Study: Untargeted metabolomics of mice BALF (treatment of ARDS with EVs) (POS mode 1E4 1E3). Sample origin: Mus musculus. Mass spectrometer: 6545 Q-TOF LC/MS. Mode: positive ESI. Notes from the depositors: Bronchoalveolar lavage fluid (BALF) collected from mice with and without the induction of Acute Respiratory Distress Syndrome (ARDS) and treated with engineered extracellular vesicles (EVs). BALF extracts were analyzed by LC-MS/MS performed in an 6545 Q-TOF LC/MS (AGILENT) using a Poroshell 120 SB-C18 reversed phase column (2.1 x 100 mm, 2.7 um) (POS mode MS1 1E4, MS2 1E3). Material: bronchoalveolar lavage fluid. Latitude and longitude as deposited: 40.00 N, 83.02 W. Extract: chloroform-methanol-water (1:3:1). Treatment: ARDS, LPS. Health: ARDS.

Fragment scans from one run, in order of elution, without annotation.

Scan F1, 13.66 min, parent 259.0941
* 69.068 -> 999
* 84.960 -> 838
* 95.082 -> 335
* 140.985 -> 155
* 159.011 -> 261
* 161.041 -> 487
* 182.919 -> 310
* 195.066 -> 131
* 197.028 -> 198
* 208.032 -> 251
* 209.899 -> 122
* 212.915 -> 824
* 212.946 -> 125
* 213.083 -> 451
* 215.039 -> 255
* 224.065 -> 717
* 227.036 -> 171
* 259.094 -> 628

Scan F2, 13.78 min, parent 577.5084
* 59.047 -> 121
* 64.977 -> 64
* 80.949 -> 53
* 118.091 -> 29
* 135.046 -> 93
* 175.092 -> 24
* 177.109 -> 80
* 221.133 -> 27
* 338.865 -> 32
* 392.245 -> 22
* 442.155 -> 26
* 450.934 -> 28
* 459.051 -> 23
* 483.750 -> 33
* 531.064 -> 78
* 562.628 -> 117
* 562.949 -> 33
* 577.507 -> 999

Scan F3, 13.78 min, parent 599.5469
* 71.050 -> 62
* 73.064 -> 59
* 114.074 -> 29
* 158.083 -> 15
* 168.109 -> 26
* 266.143 -> 14
* 282.259 -> 999
* 282.353 -> 11
* 283.260 -> 25
* 300.292 -> 61
* 301.288 -> 27
* 325.291 -> 18
* 326.285 -> 315
* 327.289 -> 20
* 504.226 -> 36
* 537.274 -> 13
* 581.521 -> 13
* 599.549 -> 501

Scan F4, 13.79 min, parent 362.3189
* 85.101 -> 10
* 88.072 -> 9
* 114.070 -> 15
* 115.032 -> 10
* 132.103 -> 25
* 146.117 -> 19
* 255.931 -> 8
* 256.261 -> 129
* 257.268 -> 9
* 282.259 -> 38
* 283.271 -> 6
* 300.289 -> 276
* 301.290 -> 14
* 318.289 -> 16
* 326.281 -> 26
* 344.233 -> 5
* 344.294 -> 89
* 362.323 -> 999

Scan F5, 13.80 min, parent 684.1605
* 81.031 -> 22
* 81.070 -> 26
* 141.093 -> 22
* 255.154 -> 21
* 274.273 -> 32
* 498.148 -> 26
* 506.156 -> 20
* 521.137 -> 184
* 522.135 -> 40
* 527.219 -> 19
* 579.142 -> 33
* 594.167 -> 436
* 600.052 -> 45
* 638.156 -> 999
* 639.158 -> 200
* 656.168 -> 38
* 674.755 -> 23
* 675.560 -> 28

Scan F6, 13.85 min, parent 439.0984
* 89.058 -> 180
* 121.028 -> 26
* 122.029 -> 96
* 122.044 -> 13
* 177.112 -> 127
* 207.059 -> 48
* 252.093 -> 100
* 275.193 -> 26
* 360.934 -> 106
* 373.825 -> 118
* 374.686 -> 126
* 375.052 -> 76
* 388.942 -> 51
* 393.155 -> 65
* 395.073 -> 47
* 416.958 -> 162
* 421.256 -> 115
* 439.101 -> 999

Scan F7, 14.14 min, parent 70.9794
* 70.735 -> 17
* 70.979 -> 149
* 71.048 -> 999
* 71.085 -> 60
* 71.102 -> 8
* 71.157 -> 20

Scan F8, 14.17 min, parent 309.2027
* 69.070 -> 196
* 80.056 -> 169
* 89.059 -> 232
* 121.099 -> 161
* 132.080 -> 151
* 133.085 -> 182
* 149.092 -> 118
* 183.889 -> 121
* 207.174 -> 112
* 235.856 -> 152
* 245.044 -> 158
* 247.206 -> 104
* 258.938 -> 194
* 263.142 -> 111
* 269.801 -> 119
* 271.969 -> 128
* 277.194 -> 113
* 309.199 -> 999

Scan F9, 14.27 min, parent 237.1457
* 56.964 -> 627
* 57.070 -> 465
* 84.960 -> 445
* 91.053 -> 565
* 96.079 -> 999
* 130.882 -> 274
* 138.090 -> 461
* 139.023 -> 438
* 141.986 -> 506
* 153.086 -> 554
* 170.930 -> 307
* 172.934 -> 836
* 190.938 -> 264
* 204.883 -> 327
* 204.979 -> 254
* 218.882 -> 397
* 218.936 -> 733
* 237.144 -> 292

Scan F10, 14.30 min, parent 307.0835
* 84.959 -> 145
* 85.065 -> 37
* 90.974 -> 24
* 109.096 -> 32
* 111.079 -> 100
* 111.117 -> 114
* 119.083 -> 96
* 160.990 -> 999
* 175.070 -> 24
* 184.139 -> 48
* 203.055 -> 24
* 203.891 -> 33
* 246.988 -> 23
* 251.023 -> 423
* 267.840 -> 74
* 274.997 -> 47
* 289.005 -> 52
* 297.291 -> 25

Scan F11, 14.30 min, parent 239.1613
* 59.046 -> 108
* 69.070 -> 109
* 111.038 -> 190
* 148.967 -> 55
* 156.888 -> 340
* 161.204 -> 47
* 163.075 -> 298
* 163.107 -> 22
* 168.106 -> 463
* 168.129 -> 115
* 168.174 -> 18
* 174.932 -> 126
* 179.085 -> 259
* 188.938 -> 319
* 239.161 -> 999

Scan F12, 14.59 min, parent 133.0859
* 56.942 -> 182
* 57.018 -> 63
* 68.982 -> 999
* 69.024 -> 12
* 69.983 -> 49
* 71.049 -> 37
* 72.939 -> 18
* 73.025 -> 35
* 84.959 -> 13
* 86.951 -> 73
* 86.991 -> 17
* 88.967 -> 24
* 100.931 -> 140
* 101.007 -> 189
* 105.069 -> 32
* 128.938 -> 25

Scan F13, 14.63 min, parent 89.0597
* 56.941 -> 999
* 72.935 -> 806

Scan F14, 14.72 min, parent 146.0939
* 58.041 -> 152
* 73.028 -> 999
* 73.069 -> 11
* 80.052 -> 368
* 102.067 -> 727
* 102.107 -> 10
* 124.081 -> 193
* 124.137 -> 13
* 132.041 -> 55

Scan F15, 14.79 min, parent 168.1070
* 58.040 -> 274
* 58.069 -> 15
* 73.029 -> 956
* 73.072 -> 18
* 80.052 -> 601
* 80.084 -> 27
* 80.101 -> 22
* 89.057 -> 135
* 93.886 -> 171
* 102.068 -> 464
* 115.075 -> 80
* 124.080 -> 999
* 124.112 -> 61
* 124.130 -> 31
* 146.093 -> 450
* 159.098 -> 245
* 168.107 -> 642

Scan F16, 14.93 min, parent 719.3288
* 89.061 -> 91
* 133.086 -> 78
* 265.143 -> 47
* 414.851 -> 46
* 565.570 -> 47
* 620.376 -> 46
* 652.641 -> 46
* 693.919 -> 52
* 697.679 -> 47
* 706.316 -> 47
* 710.282 -> 49
* 713.880 -> 49
* 714.270 -> 47
* 715.405 -> 46
* 715.996 -> 48
* 717.127 -> 46
* 717.183 -> 50
* 719.326 -> 999

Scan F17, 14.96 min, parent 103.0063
* 68.981 -> 185
* 70.981 -> 999
* 71.022 -> 19
* 74.030 -> 215
* 84.956 -> 103
* 103.006 -> 962

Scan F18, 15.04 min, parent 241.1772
* 81.030 -> 142
* 105.031 -> 12
* 109.058 -> 9
* 110.069 -> 18
* 139.072 -> 66
* 181.045 -> 15
* 183.133 -> 103
* 208.979 -> 14
* 241.176 -> 999

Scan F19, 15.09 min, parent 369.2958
* 205.188 -> 26
* 257.149 -> 16
* 290.349 -> 52
* 305.144 -> 25
* 311.210 -> 22
* 313.119 -> 30
* 314.106 -> 16
* 320.035 -> 14
* 323.158 -> 33
* 328.036 -> 22
* 337.047 -> 27
* 337.163 -> 19
* 337.181 -> 12
* 337.250 -> 18
* 347.705 -> 25
* 353.178 -> 27
* 353.231 -> 18
* 369.297 -> 999

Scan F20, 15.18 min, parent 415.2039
* 119.087 -> 900
* 119.108 -> 112
* 295.119 -> 157
* 351.133 -> 176
* 351.261 -> 53
* 365.814 -> 42
* 378.837 -> 89
* 382.111 -> 84
* 382.961 -> 118
* 383.156 -> 999
* 385.099 -> 70
* 392.029 -> 109
* 397.043 -> 73
* 397.147 -> 179
* 397.173 -> 186
* 401.166 -> 185
* 401.822 -> 33
* 411.358 -> 94

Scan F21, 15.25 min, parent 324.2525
* 81.054 -> 137
* 125.132 -> 44
* 176.102 -> 67
* 221.120 -> 137
* 235.982 -> 13
* 253.156 -> 22
* 279.156 -> 42
* 280.150 -> 122
* 291.886 -> 12
* 292.193 -> 128
* 292.976 -> 30
* 293.136 -> 104
* 293.165 -> 45
* 293.200 -> 13
* 295.834 -> 77
* 295.867 -> 15
* 306.141 -> 56
* 324.252 -> 999

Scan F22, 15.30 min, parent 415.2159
* 60.080 -> 48
* 119.086 -> 172
* 233.147 -> 72
* 270.160 -> 48
* 281.137 -> 117
* 295.118 -> 61
* 295.197 -> 58
* 352.322 -> 39
* 366.979 -> 57
* 367.651 -> 37
* 369.231 -> 50
* 369.394 -> 43
* 379.234 -> 43
* 382.810 -> 75
* 383.156 -> 999
* 384.155 -> 77
* 397.167 -> 52
* 397.197 -> 90

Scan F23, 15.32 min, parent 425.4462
* 155.065 -> 23
* 187.165 -> 12
* 197.081 -> 27
* 280.162 -> 6
* 337.943 -> 51
* 349.960 -> 5
* 378.878 -> 16
* 392.943 -> 28
* 392.967 -> 15
* 393.116 -> 21
* 393.158 -> 24
* 394.007 -> 24
* 394.232 -> 23
* 403.362 -> 7
* 406.911 -> 5
* 408.193 -> 6
* 409.968 -> 34
* 425.446 -> 999

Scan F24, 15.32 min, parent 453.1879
* 239.152 -> 36
* 310.221 -> 59
* 384.201 -> 65
* 396.954 -> 38
* 397.383 -> 63
* 402.903 -> 26
* 420.836 -> 7
* 421.107 -> 28
* 421.199 -> 84
* 422.205 -> 15
* 433.135 -> 40
* 435.316 -> 12
* 437.212 -> 19
* 447.709 -> 35
* 447.732 -> 10
* 450.476 -> 9
* 453.188 -> 999

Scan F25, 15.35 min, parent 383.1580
* 121.009 -> 36
* 155.096 -> 93
* 252.132 -> 41
* 319.116 -> 279
* 346.926 -> 167
* 350.870 -> 189
* 351.125 -> 272
* 351.138 -> 189
* 351.261 -> 122
* 351.431 -> 18
* 351.998 -> 58
* 364.889 -> 71
* 367.221 -> 199
* 369.140 -> 41
* 383.159 -> 999

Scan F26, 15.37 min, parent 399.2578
* 57.068 -> 38
* 80.947 -> 59
* 88.978 -> 66
* 97.013 -> 62
* 157.066 -> 57
* 161.029 -> 999
* 161.134 -> 39
* 175.959 -> 53
* 268.035 -> 81
* 292.816 -> 62
* 313.267 -> 38
* 335.151 -> 414
* 353.153 -> 38
* 367.108 -> 35
* 367.149 -> 51
* 367.169 -> 34
* 381.246 -> 76
* 399.260 -> 133

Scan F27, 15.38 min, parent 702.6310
* 58.063 -> 14
* 80.051 -> 15
* 91.054 -> 20
* 136.113 -> 25
* 184.073 -> 12
* 240.264 -> 11
* 332.330 -> 882
* 333.334 -> 999
* 334.336 -> 144
* 335.341 -> 27

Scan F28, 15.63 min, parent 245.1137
* 55.052 -> 226
* 57.071 -> 999
* 60.079 -> 660
* 70.981 -> 259
* 84.960 -> 521
* 85.098 -> 261
* 96.086 -> 224
* 97.097 -> 259
* 115.035 -> 509
* 130.942 -> 374
* 149.095 -> 820
* 153.003 -> 266
* 182.959 -> 525
* 183.015 -> 973
* 197.031 -> 237
* 203.216 -> 447
* 227.187 -> 196
* 245.115 -> 320

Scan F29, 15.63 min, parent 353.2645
* 73.010 -> 398
* 125.096 -> 229
* 165.011 -> 385
* 176.138 -> 201
* 209.075 -> 437
* 230.063 -> 182
* 238.175 -> 253
* 263.086 -> 159
* 272.984 -> 167
* 277.014 -> 151
* 291.200 -> 236
* 297.150 -> 214
* 307.155 -> 307
* 321.070 -> 188
* 321.147 -> 226
* 321.236 -> 185
* 335.229 -> 347
* 353.265 -> 999

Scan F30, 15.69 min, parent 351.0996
* 55.052 -> 999
* 89.056 -> 231
* 121.009 -> 371
* 133.082 -> 634
* 133.102 -> 996
* 135.079 -> 498
* 181.078 -> 820
* 192.990 -> 326
* 201.164 -> 538
* 214.918 -> 471
* 245.107 -> 706
* 249.045 -> 358
* 273.219 -> 295
* 287.002 -> 228
* 301.198 -> 309
* 307.218 -> 234
* 318.929 -> 286
* 319.122 -> 245

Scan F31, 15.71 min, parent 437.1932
* 99.041 -> 46
* 133.062 -> 39
* 133.087 -> 46
* 175.147 -> 38
* 193.114 -> 32
* 201.073 -> 46
* 227.816 -> 22
* 256.105 -> 37
* 279.226 -> 31
* 310.165 -> 33
* 359.180 -> 29
* 375.659 -> 28
* 377.257 -> 26
* 401.190 -> 51
* 401.383 -> 24
* 405.196 -> 43
* 405.230 -> 42
* 437.192 -> 999

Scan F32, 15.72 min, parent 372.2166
* 57.069 -> 38
* 60.081 -> 999
* 71.083 -> 44
* 79.043 -> 33
* 90.975 -> 26
* 97.043 -> 35
* 101.041 -> 44
* 102.064 -> 34
* 109.099 -> 44
* 111.043 -> 33
* 112.046 -> 136
* 129.057 -> 102
* 130.058 -> 37
* 142.014 -> 49
* 160.118 -> 52
* 240.021 -> 42
* 287.298 -> 35
* 293.188 -> 33

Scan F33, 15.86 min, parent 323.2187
* 80.051 -> 29
* 151.071 -> 15
* 173.076 -> 42
* 234.009 -> 16
* 258.848 -> 22
* 277.180 -> 12
* 279.151 -> 28
* 287.166 -> 7
* 290.926 -> 26
* 290.997 -> 14
* 291.032 -> 16
* 291.080 -> 8
* 291.193 -> 289
* 291.999 -> 9
* 304.902 -> 16
* 305.270 -> 15
* 306.067 -> 25
* 323.218 -> 999

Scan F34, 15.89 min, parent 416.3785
* 57.071 -> 500
* 80.946 -> 265
* 88.978 -> 248
* 109.103 -> 327
* 111.038 -> 237
* 119.054 -> 735
* 119.085 -> 237
* 120.089 -> 458
* 133.061 -> 458
* 150.094 -> 345
* 164.110 -> 392
* 227.006 -> 287
* 236.085 -> 305
* 242.189 -> 207
* 352.174 -> 220
* 384.361 -> 999
* 398.339 -> 255
* 398.383 -> 396

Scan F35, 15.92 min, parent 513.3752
* 89.056 -> 340
* 123.045 -> 500
* 125.094 -> 411
* 157.119 -> 523
* 187.037 -> 323
* 224.078 -> 449
* 281.176 -> 299
* 282.828 -> 616
* 297.218 -> 326
* 301.137 -> 340
* 308.230 -> 558
* 315.081 -> 396
* 342.312 -> 301
* 407.871 -> 359
* 467.356 -> 347
* 479.231 -> 447
* 481.240 -> 340
* 513.378 -> 999

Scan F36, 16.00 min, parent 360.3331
* 96.090 -> 273
* 176.141 -> 729
* 200.133 -> 696
* 282.184 -> 246
* 297.152 -> 201
* 312.872 -> 221
* 313.882 -> 178
* 327.343 -> 126
* 328.174 -> 999
* 328.224 -> 786
* 328.980 -> 260
* 329.113 -> 459
* 329.191 -> 251
* 329.212 -> 136
* 329.251 -> 396
* 342.253 -> 166
* 343.153 -> 654
* 343.178 -> 293

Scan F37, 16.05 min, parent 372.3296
* 60.057 -> 221
* 60.078 -> 513
* 129.052 -> 233
* 130.057 -> 671
* 242.175 -> 452
* 259.190 -> 483
* 260.191 -> 999
* 293.183 -> 227
* 302.292 -> 313
* 304.258 -> 391
* 309.168 -> 257
* 316.268 -> 275
* 327.343 -> 312
* 337.227 -> 257
* 340.195 -> 271
* 340.239 -> 487
* 341.127 -> 258
* 355.321 -> 207

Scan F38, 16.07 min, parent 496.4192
* 125.000 -> 8
* 184.168 -> 14
* 255.267 -> 6
* 283.169 -> 22
* 385.168 -> 8
* 423.339 -> 17
* 463.880 -> 11
* 464.299 -> 9
* 465.062 -> 20
* 465.186 -> 7
* 479.397 -> 35
* 481.384 -> 7
* 481.651 -> 6
* 486.424 -> 28
* 488.840 -> 6
* 491.280 -> 21
* 496.418 -> 999

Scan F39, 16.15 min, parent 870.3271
* 86.095 -> 38
* 89.059 -> 24
* 179.044 -> 44
* 210.114 -> 52
* 293.210 -> 69
* 294.205 -> 999
* 295.208 -> 59
* 389.718 -> 42
* 445.204 -> 25
* 445.403 -> 44
* 445.440 -> 32
* 547.229 -> 28
* 558.761 -> 44
* 572.684 -> 56
* 599.114 -> 688
* 600.115 -> 118
* 667.888 -> 39
* 838.394 -> 62

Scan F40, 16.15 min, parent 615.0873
* 87.042 -> 683
* 89.060 -> 676
* 122.079 -> 668
* 124.081 -> 987
* 133.087 -> 562
* 177.105 -> 348
* 217.080 -> 318
* 259.138 -> 999
* 265.267 -> 505
* 325.214 -> 233
* 333.167 -> 623
* 405.171 -> 299
* 413.188 -> 351
* 415.253 -> 318
* 447.376 -> 197
* 544.583 -> 362
* 548.273 -> 338
* 557.111 -> 461

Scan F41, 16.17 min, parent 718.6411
* 89.059 -> 283
* 90.062 -> 73
* 96.077 -> 66
* 121.084 -> 89
* 133.085 -> 65
* 137.059 -> 75
* 184.074 -> 81
* 185.078 -> 109
* 236.142 -> 81
* 291.188 -> 64
* 293.207 -> 87
* 294.205 -> 999
* 295.212 -> 135
* 425.437 -> 93
* 447.349 -> 74
* 447.429 -> 822
* 448.424 -> 63
* 599.105 -> 78

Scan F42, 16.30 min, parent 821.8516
* 57.070 -> 21
* 73.064 -> 46
* 89.057 -> 27
* 103.074 -> 20
* 133.083 -> 20
* 242.284 -> 51
* 397.370 -> 17
* 397.414 -> 819
* 398.098 -> 18
* 398.414 -> 84
* 398.463 -> 19
* 419.394 -> 15
* 425.445 -> 999
* 426.448 -> 129
* 448.202 -> 27
* 679.757 -> 16
* 685.384 -> 19
* 807.984 -> 28

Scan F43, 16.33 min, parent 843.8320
* 68.018 -> 32
* 89.059 -> 24
* 117.087 -> 27
* 133.085 -> 63
* 144.077 -> 22
* 177.112 -> 32
* 179.084 -> 24
* 188.102 -> 25
* 325.128 -> 25
* 397.412 -> 77
* 418.215 -> 32
* 419.395 -> 882
* 420.400 -> 98
* 425.441 -> 53
* 447.427 -> 999
* 448.435 -> 121
* 554.201 -> 26
* 763.394 -> 19

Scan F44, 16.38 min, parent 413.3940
* 113.094 -> 19
* 186.225 -> 27
* 227.180 -> 9
* 336.301 -> 6
* 356.334 -> 8
* 381.008 -> 10
* 381.127 -> 23
* 382.213 -> 8
* 395.403 -> 34
* 413.393 -> 999

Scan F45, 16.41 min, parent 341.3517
* 117.017 -> 22
* 139.037 -> 12
* 229.135 -> 10
* 276.232 -> 11
* 305.271 -> 5
* 323.222 -> 9
* 324.161 -> 14
* 341.350 -> 999

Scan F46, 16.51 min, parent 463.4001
* 55.056 -> 324
* 57.067 -> 687
* 69.068 -> 426
* 122.105 -> 216
* 135.110 -> 251
* 160.042 -> 307
* 198.220 -> 750
* 307.265 -> 203
* 359.239 -> 299
* 367.138 -> 338
* 375.262 -> 270
* 386.842 -> 342
* 404.893 -> 481
* 411.169 -> 207
* 417.252 -> 999
* 431.219 -> 520
* 431.453 -> 248
* 432.318 -> 299

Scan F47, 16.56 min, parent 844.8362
* 85.101 -> 32
* 397.415 -> 20
* 418.385 -> 12
* 419.361 -> 23
* 419.395 -> 907
* 419.888 -> 18
* 420.116 -> 15
* 420.398 -> 746
* 421.331 -> 21
* 421.413 -> 59
* 447.427 -> 912
* 448.431 -> 999
* 448.538 -> 12
* 449.276 -> 39
* 449.371 -> 11
* 449.430 -> 39
* 731.267 -> 12
* 788.813 -> 25

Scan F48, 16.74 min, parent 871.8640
* 447.427 -> 103
* 871.865 -> 999

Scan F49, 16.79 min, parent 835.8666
* 57.069 -> 25
* 71.084 -> 23
* 99.080 -> 42
* 133.085 -> 26
* 186.220 -> 54
* 198.181 -> 29
* 410.394 -> 24
* 411.428 -> 881
* 412.431 -> 102
* 419.065 -> 28
* 420.402 -> 48
* 425.445 -> 999
* 426.449 -> 122
* 447.426 -> 69
* 642.634 -> 34
* 745.420 -> 22
* 812.711 -> 62
* 812.982 -> 25

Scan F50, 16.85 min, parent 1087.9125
* 179.077 -> 13
* 425.445 -> 217
* 447.427 -> 68
* 497.368 -> 10
* 663.372 -> 12
* 663.478 -> 999
* 663.841 -> 14
* 664.483 -> 111

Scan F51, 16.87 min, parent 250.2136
* 72.091 -> 603
* 95.086 -> 437
* 174.003 -> 603
* 203.091 -> 158
* 231.911 -> 469
* 232.946 -> 606
* 250.210 -> 999

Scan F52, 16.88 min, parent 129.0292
* 73.045 -> 43
* 96.892 -> 11
* 97.003 -> 196
* 100.932 -> 62
* 111.114 -> 27
* 118.942 -> 31
* 125.922 -> 18
* 129.029 -> 999

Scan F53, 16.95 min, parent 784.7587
* 90.064 -> 17
* 104.106 -> 11
* 359.032 -> 12
* 359.306 -> 23
* 360.322 -> 166
* 366.257 -> 25
* 437.236 -> 12
* 447.427 -> 999
* 447.906 -> 14
* 448.431 -> 120
* 449.433 -> 23
* 579.518 -> 15
* 721.255 -> 10
* 748.537 -> 13
* 758.968 -> 13
* 763.039 -> 13

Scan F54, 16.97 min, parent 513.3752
* 70.073 -> 235
* 80.949 -> 248
* 88.113 -> 667
* 89.061 -> 999
* 104.105 -> 881
* 133.085 -> 523
* 174.068 -> 493
* 204.107 -> 350
* 271.129 -> 324
* 355.804 -> 593
* 406.909 -> 183
* 425.449 -> 281
* 445.323 -> 431
* 447.426 -> 253
* 457.331 -> 222
* 467.361 -> 224
* 482.475 -> 233
* 483.764 -> 241

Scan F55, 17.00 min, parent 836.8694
* 372.098 -> 27
* 411.436 -> 14
* 412.425 -> 15
* 413.277 -> 7
* 413.412 -> 45
* 425.445 -> 52
* 426.445 -> 55
* 497.049 -> 10
* 497.389 -> 8
* 499.327 -> 24
* 719.548 -> 9
* 771.339 -> 73
* 804.934 -> 14
* 805.525 -> 7
* 819.559 -> 7
* 836.867 -> 999

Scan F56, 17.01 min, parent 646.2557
* 71.082 -> 68
* 72.089 -> 107
* 73.025 -> 81
* 85.097 -> 60
* 86.098 -> 141
* 177.112 -> 118
* 221.083 -> 70
* 281.242 -> 100
* 307.271 -> 724
* 309.205 -> 85
* 358.242 -> 62
* 420.317 -> 106
* 432.218 -> 71
* 447.423 -> 91
* 448.429 -> 68
* 472.730 -> 80
* 526.417 -> 63
* 646.257 -> 999

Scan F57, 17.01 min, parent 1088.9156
* 425.443 -> 229
* 426.446 -> 177
* 447.432 -> 44
* 448.369 -> 15
* 448.429 -> 20
* 498.391 -> 28
* 544.151 -> 16
* 608.388 -> 13
* 663.308 -> 14
* 663.477 -> 749
* 664.481 -> 999
* 664.572 -> 12
* 664.615 -> 33
* 665.483 -> 43
* 714.562 -> 12
* 798.390 -> 11
* 862.531 -> 11
* 1088.925 -> 30

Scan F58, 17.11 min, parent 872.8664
* 126.133 -> 32
* 133.087 -> 52
* 209.113 -> 28
* 272.009 -> 24
* 336.269 -> 33
* 387.135 -> 32
* 425.445 -> 87
* 447.427 -> 951
* 447.773 -> 30
* 448.431 -> 999
* 449.354 -> 137
* 449.427 -> 68
* 488.723 -> 29
* 507.273 -> 20
* 564.812 -> 24
* 661.373 -> 33
* 853.483 -> 31
* 855.412 -> 22

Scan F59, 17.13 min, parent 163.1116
* 84.960 -> 206
* 85.027 -> 41
* 85.943 -> 35
* 91.052 -> 85
* 93.069 -> 98
* 112.990 -> 13
* 119.046 -> 50
* 134.072 -> 234
* 134.134 -> 10
* 147.078 -> 68
* 163.112 -> 999

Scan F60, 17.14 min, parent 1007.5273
* 81.035 -> 22
* 85.063 -> 13
* 184.074 -> 13
* 189.166 -> 18
* 214.250 -> 11
* 217.158 -> 23
* 378.178 -> 10
* 449.689 -> 17
* 507.270 -> 174
* 523.244 -> 999
* 523.343 -> 15
* 524.246 -> 147
* 791.426 -> 17
* 1007.528 -> 12
